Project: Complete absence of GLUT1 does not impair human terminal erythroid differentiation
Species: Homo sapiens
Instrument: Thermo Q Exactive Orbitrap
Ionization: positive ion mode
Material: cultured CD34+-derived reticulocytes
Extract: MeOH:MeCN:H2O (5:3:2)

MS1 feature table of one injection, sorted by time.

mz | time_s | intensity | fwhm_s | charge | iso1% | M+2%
83.0381 | 52 | 1.7e4 | 3 | - | - | -
179.9904 | 52 | 1.5e4 | 45 | - | - | -
103.0394 | 52 | 1.3e4 | 12 | - | - | -
234.9563 | 52 | 1.2e4 | 5 | - | - | -
275.1062 | 53 | 7.6e4 | 66 | 1 | 24 | -
297.0821 | 53 | 6.8e4 | 64 | - | - | -
273.0906 | 53 | 5.0e4 | 63 | - | - | -
340.0802 | 53 | 3.4e4 | 17 | - | - | -
216.1593 | 53 | 2.7e4 | 9 | - | - | -
437.1327 | 53 | 2.5e4 | 5 | - | - | -
145.1042 | 53 | 2.0e4 | 52 | - | - | -
225.0426 | 53 | 1.5e4 | 6 | - | - | -
227.2003 | 53 | 1.4e4 | 48 | - | - | -
298.0812 | 53 | 1.3e4 | 3 | - | - | -
137.1324 | 53 | 1.2e4 | 8 | - | - | -
130.1227 | 53 | 1.2e4 | 3 | - | - | -
99.0141 | 53 | 3.4e4 | 6 | - | - | -
681.1010 | 53 | 3.0e4 | 8 | - | - | -
388.0220 | 53 | 2.7e4 | 14 | - | - | -
404.0884 | 53 | 1.8e4 | 5 | - | - | -
156.0421 | 53 | 1.4e4 | 4 | - | - | -
568.0224 | 53 | 1.2e4 | 5 | - | - | -
194.0446 | 54 | 2.1e5 | 14 | - | - | -
388.1144 | 54 | 4.2e4 | 7 | - | - | -
158.0811 | 54 | 3.1e4 | 10 | - | - | -
174.0396 | 54 | 2.0e4 | 12 | - | - | -
377.9958 | 54 | 1.9e4 | 12 | - | - | -
399.3464 | 54 | 1.8e4 | 46 | - | - | -
96.9615 | 54 | 1.5e4 | 51 | - | - | -
385.1742 | 54 | 1.3e4 | 3 | - | - | -
131.9506 | 54 | 1.3e4 | 3 | - | - | -
299.0613 | 54 | 1.2e4 | 5 | - | - | -
255.1011 | 54 | 1.1e4 | 3 | - | - | -
258.0605 | 54 | 2.4e5 | 12 | - | - | -
73.0656 | 54 | 1.6e5 | 58 | - | - | -
153.9977 | 54 | 9.2e4 | 9 | - | - | -
240.0499 | 54 | 7.7e4 | 12 | - | - | -
411.9723 | 54 | 5.3e4 | 10 | - | - | -
598.1309 | 54 | 5.3e4 | 6 | - | - | -
401.0606 | 54 | 3.4e4 | 11 | - | - | -
159.1379 | 54 | 2.7e4 | 51 | - | - | -
410.9645 | 54 | 2.2e4 | 15 | - | - | -
446.1197 | 54 | 1.9e4 | 25 | - | - | -
413.9689 | 54 | 1.9e4 | 12 | - | - | -
78.9996 | 54 | 1.7e4 | 9 | - | - | -
453.1711 | 54 | 1.7e4 | 5 | - | - | -
703.0839 | 54 | 1.6e4 | 3 | - | - | -
89.0026 | 54 | 1.4e4 | 4 | - | - | -
158.9766 | 54 | 1.4e4 | 2 | - | - | -
745.0846 | 54 | 1.4e4 | 6 | - | - | -
665.1276 | 54 | 2.4e5 | 8 | 1 | 34 | 10
582.1569 | 54 | 1.7e5 | 11 | 1 | 23 | -
660.1721 | 54 | 4.8e4 | 8 | - | - | -
687.1096 | 54 | 3.2e4 | 10 | - | - | -
268.0449 | 54 | 2.8e4 | 10 | - | - | -
339.1033 | 54 | 2.6e4 | 8 | - | - | -
101.0238 | 54 | 2.4e4 | 9 | - | - | -
201.0286 | 54 | 2.1e4 | 11 | - | - | -
225.0602 | 54 | 1.8e4 | 53 | - | - | -
159.0062 | 54 | 1.5e4 | 46 | - | - | -
143.1066 | 54 | 1.4e4 | 7 | - | - | -
149.0233 | 55 | 2.0e5 | 75 | - | - | -
391.2837 | 55 | 1.6e5 | 66 | - | - | -
212.0551 | 55 | 1.6e5 | 12 | 1 | 11 | -
176.0342 | 55 | 4.0e4 | 13 | - | - | -
222.0394 | 55 | 2.9e4 | 11 | - | - | -
392.0396 | 55 | 2.6e4 | 13 | - | - | -
152.0336 | 55 | 2.0e4 | 15 | - | - | -
595.1356 | 55 | 1.8e4 | 27 | - | - | -
200.2007 | 55 | 1.8e4 | 52 | - | - | -
150.0550 | 55 | 1.5e4 | 10 | - | - | -
235.0746 | 55 | 1.5e4 | 5 | - | - | -
132.0656 | 55 | 1.3e4 | 5 | - | - | -
169.1223 | 55 | 1.3e4 | 5 | - | - | -
71.0864 | 55 | 1.2e4 | 3 | - | - | -
106.0503 | 55 | 1.1e4 | 6 | - | - | -
277.0742 | 55 | 5.4e4 | 13 | - | - | -
166.0498 | 55 | 4.1e4 | 14 | - | - | -
255.2315 | 55 | 3.5e4 | 62 | - | - | -
349.0364 | 55 | 2.0e4 | 9 | - | - | -
697.0645 | 55 | 1.9e4 | 9 | - | - | -
227.1639 | 55 | 1.9e4 | 57 | - | - | -
205.0858 | 55 | 1.6e4 | 53 | - | - | -
133.1053 | 56 | 3.6e4 | 9 | - | - | -
181.5319 | 56 | 2.2e4 | 10 | - | - | -
188.5015 | 56 | 2.9e4 | 9 | - | - | -
146.0810 | 56 | 2.2e4 | 30 | - | - | -
298.0813 | 56 | 1.4e4 | 45 | - | - | -
125.0599 | 56 | 1.2e4 | 4 | - | - | -
473.9726 | 57 | 2.5e4 | 15 | - | - | -
128.0707 | 57 | 2.0e4 | 58 | - | - | -
238.9274 | 57 | 1.6e4 | 32 | - | - | -
156.0290 | 57 | 2.8e4 | 11 | - | - | -
144.1382 | 57 | 1.3e4 | 43 | - | - | -
118.0687 | 57 | 1.3e4 | 3 | - | - | -
70.0134 | 57 | 1.6e5 | 57 | - | - | -
189.5207 | 57 | 5.2e4 | 12 | - | - | -
168.9895 | 57 | 2.5e4 | 52 | - | - | -
224.0625 | 57 | 2.5e4 | 59 | - | - | -
195.0480 | 57 | 2.1e4 | 12 | - | - | -
